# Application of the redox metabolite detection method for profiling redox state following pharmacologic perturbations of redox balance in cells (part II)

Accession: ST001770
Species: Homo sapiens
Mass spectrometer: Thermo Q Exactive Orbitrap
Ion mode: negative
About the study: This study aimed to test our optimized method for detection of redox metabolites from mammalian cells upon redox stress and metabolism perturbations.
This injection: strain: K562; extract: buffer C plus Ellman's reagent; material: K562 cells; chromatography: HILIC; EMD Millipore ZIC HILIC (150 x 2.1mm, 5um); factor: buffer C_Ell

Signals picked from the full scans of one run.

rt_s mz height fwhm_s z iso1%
134 273.171 1.5e5 5 - -
134 183.103 1.3e5 17 - -
134 263.577 1.3e5 4 2 53
134 127.077 1.2e5 6 - -
134 318.986 1.2e5 7 - -
134 561.971 1.2e5 9 1 35
134 255.631 1.1e5 4 - -
134 185.082 1.1e5 56 - -
134 240.584 1.0e5 9 - -
134 807.563 9.9e4 9 - -
134 499.954 9.7e4 8 - -
134 161.046 9.7e4 9 - -
134 365.173 9.1e4 4 - -
134 260.493 7.9e4 11 - -
134 378.242 7.8e4 11 - -
134 776.551 7.5e4 9 - -
134 671.468 7.5e4 20 - -
134 236.125 7.5e4 14 - -
134 501.666 7.3e4 6 2 56
134 91.288 6.9e4 22 - -
134 225.186 6.7e4 11 - -
134 232.625 6.2e4 6 - -
134 297.171 6.0e4 6 - -
136 245.130 8.7e5 6 1 12
136 254.698 4.5e5 7 - -
136 429.629 2.2e5 10 2 67
136 548.147 1.4e5 5 1 50
136 236.039 1.3e5 6 - -
136 381.125 1.2e5 6 - -
136 272.141 9.0e4 4 - -
136 545.974 7.7e4 6 - -
136 487.649 7.2e4 5 - -
136 464.187 6.9e4 4 - -
136 302.991 6.1e4 11 - -
136 166.054 1.1e6 17 - -
136 236.003 6.6e5 11 1 11
136 452.096 6.1e5 10 1 16
136 236.093 4.5e5 8 1 12
136 203.558 4.1e5 9 - -
136 207.012 3.8e5 9 - -
136 206.004 2.5e5 11 - -
136 279.992 2.3e5 12 - -
136 184.098 1.5e5 22 - -
136 408.124 1.4e5 6 - -
136 149.061 1.4e5 11 - -
136 531.086 1.1e5 6 - -
136 138.056 1.1e5 9 - -
136 336.996 1.0e5 10 - -
136 260.114 9.8e4 6 - -
136 277.029 9.5e4 11 - -
136 149.993 9.4e4 13 - -
136 331.188 9.4e4 9 - -
136 429.125 9.3e4 5 - -
136 241.145 9.0e4 6 - -
136 261.125 9.0e4 5 - -
136 645.453 9.0e4 19 - -
136 385.211 8.8e4 4 - -
136 319.119 8.1e4 6 - -
136 529.997 7.9e4 9 - -
136 309.102 7.8e4 6 - -
136 261.134 7.0e4 4 - -
136 409.128 6.9e4 4 - -
136 309.172 6.9e4 9 - -
136 301.158 6.3e4 9 - -
136 291.003 6.0e4 6 - -
139 202.109 7.7e5 22 - -
139 192.013 4.9e5 11 - -
139 129.049 1.7e5 11 - -
139 503.982 1.4e5 12 - -
139 115.040 1.3e5 17 - -
139 147.030 1.0e5 39 - -
139 249.150 6.2e4 9 - -
141 141.983 9.4e5 13 1 10
141 239.056 1.6e5 11 1 26
141 156.983 1.1e5 15 - -
141 129.016 1.0e5 13 - -
141 169.087 9.0e4 37 - -
141 128.993 8.4e4 9 - -
141 199.010 8.3e4 11 - -
141 843.564 8.3e4 19 - -
141 866.561 8.1e4 11 - -
141 155.108 7.5e4 37 - -
141 239.968 6.8e4 11 - -
141 105.019 6.1e4 15 - -
143 197.013 3.1e5 13 - -
143 126.996 2.7e5 11 - -
143 155.993 2.1e5 11 - -
143 155.979 1.7e5 11 - -
143 423.966 1.0e5 10 - -
143 135.057 9.7e4 17 - -
143 112.986 8.9e4 13 - -
143 92.022 8.7e4 9 - -
143 134.895 8.5e4 9 - -
143 203.112 7.2e4 13 - -
143 253.145 6.7e4 6 - -
145 168.013 7.2e5 15 - -
145 129.051 3.3e5 17 - -
145 203.002 2.4e5 11 - -
145 213.964 1.9e5 13 - -
145 805.584 8.1e4 17 - -
145 248.973 7.0e4 25 - -
145 294.135 6.4e4 15 - -
145 445.947 6.3e4 9 - -
145 700.504 6.2e4 22 - -
147 178.983 2.0e5 13 - -
147 149.993 1.2e5 9 - -
147 758.577 9.0e4 22 - -
149 172.992 9.4e5 11 - -
149 138.020 7.8e5 37 1 9
149 148.988 1.4e5 15 - -
149 93.035 1.3e5 84 - -
149 125.025 1.3e5 11 - -
149 177.092 1.1e5 67 - -
149 128.072 1.0e5 19 - -
149 219.969 9.0e4 13 - -
149 228.205 8.9e4 9 - -
149 460.331 6.2e4 6 - -
152 151.040 6.1e5 13 - -
152 195.066 3.5e5 13 - -
152 149.000 2.6e5 9 - -
152 136.017 1.4e5 11 - -
152 161.009 6.0e4 17 - -
154 206.082 3.9e5 19 - -
154 179.000 2.7e5 17 - -
154 171.012 1.9e5 11 - -
154 200.003 1.4e5 15 - -
154 135.945 9.4e4 65 - -
154 137.025 7.8e4 11 - -
154 235.134 7.6e4 4 - -
154 225.077 6.9e4 13 - -
156 381.982 1.6e5 11 1 8
156 182.082 1.3e5 22 - -
156 92.022 1.0e5 22 - -
156 870.590 6.8e4 9 - -
156 123.999 6.6e4 13 - -
156 168.050 6.4e4 26 - -
158 178.984 2.7e5 19 - -
158 122.968 1.9e5 65 - -
158 74.991 1.5e5 58 - -
158 153.979 7.1e4 15 - -
158 130.017 6.8e4 9 - -
158 351.966 6.6e4 11 - -
158 509.147 6.3e4 4 - -
158 168.031 6.2e4 11 - -
158 183.103 6.1e4 17 - -
159 389.987 7.9e4 18 1 34
160 513.155 4.2e5 38 1 33
160 131.072 4.1e5 17 - -
160 549.951 1.9e5 10 1 24
160 165.056 1.9e5 15 - -
160 227.140 1.1e5 19 - -
160 393.042 9.0e4 9 1 30
160 438.038 8.2e4 9 - -
160 159.030 7.2e4 13 - -
160 260.977 6.0e4 5 - -
162 100.986 3.7e5 86 - -
162 195.004 3.1e5 80 - -
162 74.025 3.0e5 15 - -
162 178.999 2.5e5 45 - -
162 76.970 2.0e5 71 - -
162 83.014 1.5e5 11 - -
162 214.049 1.1e5 15 - -
162 380.065 1.1e5 14 1 30
162 187.098 1.0e5 43 - -
162 220.019 1.0e5 6 - -
162 413.943 9.7e4 15 1 8
162 121.998 8.5e4 11 - -
162 145.051 8.4e4 22 - -
162 221.946 7.7e4 11 - -
162 137.036 7.1e4 28 - -
162 492.876 6.4e4 5 - -
162 114.934 6.4e4 15 - -
162 646.988 6.3e4 9 - -
162 122.025 6.1e4 39 - -
162 557.082 6.1e4 6 1 11
165 81.046 7.5e5 35 1 7
165 158.082 7.3e5 17 1 12
165 220.065 2.4e5 13 - -
165 188.939 1.4e5 52 - -
165 210.023 1.2e5 11 - -
165 135.045 1.1e5 32 - -
165 95.980 1.1e5 71 - -
165 241.120 1.0e5 14 - -
165 166.985 8.7e4 32 - -
165 452.969 6.4e4 10 - -
165 167.005 6.3e4 17 - -
167 126.012 1.0e6 13 - -
167 296.083 3.6e5 14 1 17
167 128.009 3.0e5 13 - -
167 520.072 1.7e5 13 - -
167 318.065 1.4e5 14 - -
167 98.025 1.2e5 11 - -
167 207.139 7.9e4 32 - -
167 144.111 7.9e4 45 - -
167 593.174 7.2e4 9 - -
167 126.905 7.2e4 13 - -
167 173.082 6.5e4 9 - -
169 72.009 2.5e5 9 - -
169 192.013 8.1e4 19 - -
169 700.533 8.0e4 22 - -
